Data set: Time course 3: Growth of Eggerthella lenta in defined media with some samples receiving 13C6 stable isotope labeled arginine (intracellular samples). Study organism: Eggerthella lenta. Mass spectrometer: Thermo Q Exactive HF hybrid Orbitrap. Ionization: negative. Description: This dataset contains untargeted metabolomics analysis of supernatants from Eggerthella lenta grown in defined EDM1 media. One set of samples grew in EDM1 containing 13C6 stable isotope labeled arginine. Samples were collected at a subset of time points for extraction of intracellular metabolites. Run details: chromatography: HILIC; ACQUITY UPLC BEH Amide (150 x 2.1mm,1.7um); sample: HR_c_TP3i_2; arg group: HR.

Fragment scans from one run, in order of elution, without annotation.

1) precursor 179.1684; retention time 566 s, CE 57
'136.074','21'|'136.099','1000'|'162.098','37'

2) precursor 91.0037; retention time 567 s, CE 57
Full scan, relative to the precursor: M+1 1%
'75.960','942'|'82.622','1000'

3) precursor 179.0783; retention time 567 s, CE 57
'136.099','1000'|'162.098','39'

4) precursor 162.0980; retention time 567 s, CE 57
'70.040','26'|'115.090','38'|'117.105','72'|'119.073','740'|'162.098','1000'

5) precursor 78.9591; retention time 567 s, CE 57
'62.964','7'|'78.959','1000'

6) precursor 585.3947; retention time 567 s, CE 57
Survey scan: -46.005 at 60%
'83.988','22'|'115.135','23'|'136.099','590'|'162.098','30'|'179.124','1000'|'294.985','24'|'333.339','24'|'359.256','282'

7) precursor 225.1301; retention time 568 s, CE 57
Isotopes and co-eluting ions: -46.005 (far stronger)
'74.470','845'|'85.255','955'|'136.099','1000'|'141.648','799'|'159.640','892'|'162.909','826'|'163.114','812'|'179.393','866'

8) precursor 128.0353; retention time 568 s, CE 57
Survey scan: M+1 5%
'82.030','42'|'128.035','1000'

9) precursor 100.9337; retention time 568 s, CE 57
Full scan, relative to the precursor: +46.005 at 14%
'81.076','1000'

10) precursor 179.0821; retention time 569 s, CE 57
'136.099','1000'|'162.098','32'

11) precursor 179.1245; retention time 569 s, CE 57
'136.099','1000'|'162.098','29'|'179.124','102'

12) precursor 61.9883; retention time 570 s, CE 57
'61.988','1000'

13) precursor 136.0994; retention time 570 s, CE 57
'51.042','15'|'53.963','12'|'118.089','15'|'136.099','1000'

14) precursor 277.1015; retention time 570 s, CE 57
'78.959','826'|'96.970','1000'|'179.124','22'

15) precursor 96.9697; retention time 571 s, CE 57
'78.959','1000'|'96.970','117'

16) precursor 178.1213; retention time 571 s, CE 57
'135.096','114'|'136.099','1000'|'162.098','31'

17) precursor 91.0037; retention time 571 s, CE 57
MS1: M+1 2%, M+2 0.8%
'51.566','737'|'67.365','920'|'68.653','878'|'70.482','820'|'81.290','812'|'83.982','1000'

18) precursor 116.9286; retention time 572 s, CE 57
'73.030','245'|'99.009','22'|'99.926','691'|'100.926','35'|'116.929','1000'

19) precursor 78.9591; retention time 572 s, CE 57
'62.964','6'|'78.959','1000'

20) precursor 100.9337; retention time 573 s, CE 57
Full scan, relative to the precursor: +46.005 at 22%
'99.926','1000'|'99.947','21'|'100.926','33'|'100.946','26'

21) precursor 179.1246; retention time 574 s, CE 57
'78.959','54'|'136.099','1000'|'162.098','35'|'179.124','130'

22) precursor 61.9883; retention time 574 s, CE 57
'61.988','1000'

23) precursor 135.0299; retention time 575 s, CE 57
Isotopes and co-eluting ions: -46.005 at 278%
'75.009','1000'|'135.030','388'

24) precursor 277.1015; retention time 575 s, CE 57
'53.386','24'|'59.528','27'|'78.959','935'|'96.970','1000'|'153.150','28'|'174.297','25'|'260.493','32'

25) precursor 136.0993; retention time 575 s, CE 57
'70.252','73'|'76.808','71'|'91.607','87'|'95.632','97'|'118.430','86'|'136.099','1000'

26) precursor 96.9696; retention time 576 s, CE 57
'78.959','1000'|'96.970','110'

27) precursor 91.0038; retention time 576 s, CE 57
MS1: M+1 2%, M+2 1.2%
'50.667','870'|'58.133','1000'

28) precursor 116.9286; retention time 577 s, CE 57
'73.030','271'|'99.009','23'|'99.926','664'|'100.926','26'|'116.929','1000'

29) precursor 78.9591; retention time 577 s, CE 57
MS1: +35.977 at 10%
'62.964','8'|'78.959','1000'

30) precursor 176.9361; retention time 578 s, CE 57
'78.959','1000'|'158.925','157'|'176.936','172'
